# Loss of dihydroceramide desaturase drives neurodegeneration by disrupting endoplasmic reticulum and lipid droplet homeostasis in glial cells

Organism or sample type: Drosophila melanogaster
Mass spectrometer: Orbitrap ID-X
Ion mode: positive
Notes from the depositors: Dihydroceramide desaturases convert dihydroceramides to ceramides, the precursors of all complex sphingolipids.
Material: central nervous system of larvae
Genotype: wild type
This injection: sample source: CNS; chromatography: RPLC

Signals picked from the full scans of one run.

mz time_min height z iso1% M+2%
939.812 23.14 5.8e4 1 65 -
782.723 23.14 4.8e4 1 59 28
935.684 23.14 4.2e4 - - -
982.879 23.15 2.5e5 1 71 26
925.797 23.16 1.6e5 - - -
954.848 23.16 4.5e4 1 86 -
808.739 23.18 7.2e4 1 59 -
836.769 23.18 5.6e4 - - -
835.757 23.20 6.6e4 - - -
863.789 23.20 5.0e4 1 35 -
834.754 23.22 1.2e5 - - -
862.785 23.22 8.6e4 - - -
1236.341 23.24 4.6e4 1 41 -
860.770 23.26 1.1e5 1 63 -
888.801 23.27 9.2e4 1 66 -
886.785 23.30 4.3e4 - - -
796.739 23.37 1.1e5 1 55 18
827.710 23.38 2.6e5 1 54 19
906.848 23.38 2.4e5 1 66 27
890.799 23.38 5.4e4 - - -
843.684 23.38 4.1e4 1 72 -
863.782 23.39 4.0e4 - - -
889.797 23.40 1.2e5 - - -
890.817 23.40 4.4e4 - - -
869.699 23.41 1.6e5 1 58 21
938.703 23.41 6.8e4 1 60 -
891.820 23.41 4.2e4 - - -
575.503 23.43 4.0e4 1 51 -
915.813 23.44 1.1e5 1 40 -
1317.379 23.44 3.0e5 1 131 -
964.718 23.44 9.4e4 1 45 -
917.836 23.44 4.7e4 - - -
914.817 23.45 4.7e4 - - -
895.715 23.46 1.6e5 1 67 24
905.756 23.46 2.7e5 1 63 -
985.898 23.46 1.7e5 1 39 9
927.812 23.46 1.2e5 - - -
916.833 23.46 5.6e4 - - -
921.730 23.46 5.2e4 - - -
961.889 23.46 4.9e4 - - -
305.134 23.46 4.6e4 - - -
941.828 23.46 3.9e4 - - -
956.863 23.47 4.1e4 1 67 -
907.763 23.48 6.0e4 1 27 -
984.895 23.49 2.1e5 - - -
810.754 23.53 6.8e4 1 60 -
838.785 23.55 5.1e4 1 69 -
862.786 23.57 6.8e4 1 61 -
864.800 23.57 5.6e4 - - -
890.816 23.57 5.1e4 - - -
836.770 23.58 6.5e4 1 56 -
531.408 23.59 4.2e4 - - -
1391.397 23.64 2.6e5 1 131 -
1408.432 23.64 3.8e4 1 71 39
1421.450 23.65 4.3e4 1 81 85
894.848 23.72 5.1e4 1 46 -
824.770 23.74 1.3e5 1 56 19
920.864 23.74 2.2e5 1 67 22
855.741 23.74 1.7e5 1 54 24
934.879 23.74 1.6e5 1 64 24
883.763 23.74 8.3e4 - - -
917.828 23.74 5.1e4 - - -
933.865 23.75 4.8e4 - - -
897.730 23.76 6.3e4 1 54 -
929.829 23.78 4.9e4 - - -
972.895 23.78 1.2e5 1 81 22
907.772 23.78 1.0e5 1 62 25
986.910 23.78 8.6e4 1 74 32
1457.400 23.80 9.2e4 - - -
1470.414 23.80 8.3e4 - - -
1466.417 23.82 2.1e5 1 117 97
1465.416 23.83 1.4e5 - - -
1471.413 23.83 4.9e4 - - -
1458.400 23.83 4.1e4 1 55 -
838.785 23.87 4.6e4 - - -
852.801 24.05 8.4e4 1 64 20
878.817 24.05 1.5e5 1 60 -
906.847 24.06 1.0e5 1 56 23
932.863 24.06 8.2e4 1 66 29
904.832 24.07 1.2e5 1 64 -
225.209 24.10 3.9e4 - - -
880.832 24.34 6.5e4 1 67 32
908.863 24.34 6.4e4 1 61 25
225.209 24.46 4.4e4 - - -
225.209 24.49 4.6e4 - - -
225.209 24.58 4.7e4 - - -
908.864 24.59 5.9e4 1 59 22
936.895 24.59 4.0e4 1 59 -
225.209 24.69 5.4e4 - - -
225.209 24.75 6.8e4 1 14 -
225.209 24.98 8.8e4 - - -
440.358 25.18 3.2e5 1 23 -
920.558 25.18 3.2e5 1 51 -
672.411 25.18 3.2e5 1 34 -
996.604 25.18 3.1e5 1 63 20
898.610 25.18 3.0e5 1 49 -
565.567 25.18 2.9e5 1 35 -
584.473 25.18 2.9e5 1 33 -
600.468 25.18 2.9e5 1 34 -
968.673 25.18 2.9e5 1 53 -
